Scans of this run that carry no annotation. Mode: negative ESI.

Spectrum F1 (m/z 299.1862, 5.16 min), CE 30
ion at 217.0029, 100;
ion at 299.1899, 68;
ion at 87.0088, 44;
ion at 59.0138, 41

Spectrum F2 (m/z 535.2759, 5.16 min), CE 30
ion at 292.1580, 100;
ion at 59.0142, 98;
ion at 486.0747, 90;
ion at 246.8444, 88

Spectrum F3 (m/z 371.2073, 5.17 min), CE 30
ion at 59.0138, 100;
ion at 87.0087, 52;
ion at 68.1805, 32;
ion at 109.6428, 31;
ion at 62.3444, 29;
ion at 367.3616, 28;
ion at 61.5497, 28

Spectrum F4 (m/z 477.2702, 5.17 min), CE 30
ion at 59.0138, 100;
ion at 57.0346, 45;
ion at 61.9884, 44;
ion at 326.7788, 31;
ion at 138.9401, 30;
ion at 97.0656, 29

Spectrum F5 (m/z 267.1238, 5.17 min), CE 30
ion at 185.1178, 100;
ion at 169.8797, 99;
ion at 61.9755, 97;
ion at 202.7839, 94

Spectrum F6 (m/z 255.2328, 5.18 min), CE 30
ion at 255.2328, 100;
ion at 255.1998, 5;
ion at 255.1616, 1;
ion at 255.3033, 1;
ion at 255.1228, 1;
ion at 255.2870, 1

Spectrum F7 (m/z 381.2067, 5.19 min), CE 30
ion at 381.2071, 100;
ion at 217.0035, 32;
ion at 121.0296, 17;
ion at 59.0137, 15;
ion at 172.0695, 11;
ion at 137.9412, 11

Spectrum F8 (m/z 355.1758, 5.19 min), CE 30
ion at 59.0138, 100;
ion at 355.1733, 72;
ion at 208.2259, 44;
ion at 62.9356, 43

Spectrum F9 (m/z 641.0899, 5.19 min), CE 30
ion at 94.9970, 100;
ion at 87.0088, 88;
ion at 100.9341, 87;
ion at 113.1434, 78

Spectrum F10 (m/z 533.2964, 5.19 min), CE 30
ion at 59.0140, 100;
ion at 87.0090, 80;
ion at 61.9882, 72;
ion at 160.9835, 58;
ion at 83.1066, 56;
ion at 96.1057, 54

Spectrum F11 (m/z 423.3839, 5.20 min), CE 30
ion at 423.3856, 100;
ion at 61.9886, 9;
ion at 104.2247, 5;
ion at 75.6623, 5;
ion at 50.0382, 4

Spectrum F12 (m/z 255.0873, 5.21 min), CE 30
ion at 255.2328, 100;
ion at 255.1993, 5;
ion at 255.1613, 1;
ion at 255.1245, 1

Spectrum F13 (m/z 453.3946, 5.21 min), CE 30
ion at 61.9882, 100;
ion at 59.0139, 87;
ion at 305.2269, 67;
ion at 422.1872, 65;
ion at 110.8967, 59;
ion at 91.9855, 58

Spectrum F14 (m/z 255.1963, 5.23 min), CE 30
ion at 255.1993, 100;
ion at 173.0455, 13

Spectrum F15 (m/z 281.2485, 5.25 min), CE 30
ion at 281.2487, 100;
ion at 281.1835, 1;
ion at 281.3302, 1;
ion at 281.1410, 1;
ion at 281.3119, 1

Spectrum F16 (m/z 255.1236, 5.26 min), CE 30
ion at 255.2328, 100;
ion at 255.1995, 5;
ion at 255.1627, 1

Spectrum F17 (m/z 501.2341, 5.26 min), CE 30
ion at 501.2345, 100;
ion at 59.0139, 54;
ion at 242.6120, 18;
ion at 170.7500, 17;
ion at 138.7306, 17;
ion at 130.9840, 17;
ion at 129.4689, 17;
ion at 75.1134, 16;
ion at 84.3779, 15

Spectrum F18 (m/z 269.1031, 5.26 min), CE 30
ion at 76.0850, 100

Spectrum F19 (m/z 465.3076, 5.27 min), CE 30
ion at 59.0139, 100;
ion at 61.9883, 35;
ion at 63.9662, 30;
ion at 64.8844, 24;
ion at 202.0749, 24

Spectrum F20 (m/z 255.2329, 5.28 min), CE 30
ion at 255.2328, 100;
ion at 173.0458, 1

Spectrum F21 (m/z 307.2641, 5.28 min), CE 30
ion at 307.2643, 100;
ion at 217.9203, 6;
ion at 135.3019, 5;
ion at 146.7813, 5;
ion at 55.9028, 5;
ion at 53.6734, 5;
ion at 86.2262, 5

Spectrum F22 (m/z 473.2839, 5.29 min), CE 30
ion at 473.2809, 100;
ion at 59.0138, 37;
ion at 87.0094, 11;
ion at 336.1565, 10;
ion at 265.7958, 10;
ion at 348.2693, 9;
ion at 94.1060, 9;
ion at 72.9437, 8

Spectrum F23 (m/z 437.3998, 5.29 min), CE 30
ion at 437.3996, 100;
ion at 61.9883, 31;
ion at 57.0095, 29;
ion at 99.3186, 26;
ion at 76.7303, 25;
ion at 141.6190, 24;
ion at 55.3557, 23;
ion at 73.6449, 22;
ion at 74.5901, 21;
ion at 54.5100, 20

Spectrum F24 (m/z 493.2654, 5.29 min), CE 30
ion at 59.0139, 100;
ion at 61.9885, 82;
ion at 179.0431, 55;
ion at 294.7198, 55;
ion at 282.7362, 52

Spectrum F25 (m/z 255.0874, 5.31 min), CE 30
ion at 87.0085, 100

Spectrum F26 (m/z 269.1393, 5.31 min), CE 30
ion at 269.2484, 100;
ion at 269.2171, 4;
ion at 269.3229, 1;
ion at 269.1755, 1;
ion at 269.1847, 1

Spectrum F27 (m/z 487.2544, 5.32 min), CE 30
ion at 59.0139, 100;
ion at 393.8621, 27;
ion at 283.7848, 26;
ion at 71.9685, 26;
ion at 88.0449, 25

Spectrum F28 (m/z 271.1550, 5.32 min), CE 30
ion at 59.0138, 100;
ion at 271.1556, 93;
ion at 183.1036, 74;
ion at 87.0091, 55

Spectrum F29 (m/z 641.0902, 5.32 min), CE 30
ion at 94.9972, 100;
ion at 173.0255, 71;
ion at 133.5242, 39;
ion at 99.4003, 39;
ion at 557.3527, 36;
ion at 220.5387, 35

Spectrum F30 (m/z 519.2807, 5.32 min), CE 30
ion at 359.1519, 100;
ion at 59.0139, 58;
ion at 97.0662, 53;
ion at 153.0394, 47;
ion at 75.0861, 46

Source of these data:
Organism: Caenorhabditis elegans
MS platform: Thermo Orbitrap ID-X Tribrid
Preparation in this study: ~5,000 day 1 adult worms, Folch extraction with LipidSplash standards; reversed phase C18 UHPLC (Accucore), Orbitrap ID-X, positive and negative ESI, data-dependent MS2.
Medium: NGM plates with OP50, 51 mM NaCl
Method: negative mode lipidomics, C18
Material: whole worms (day 1 adults)
Time: day 1 adult
Genotype: osm-8(dr170) mutant
Title: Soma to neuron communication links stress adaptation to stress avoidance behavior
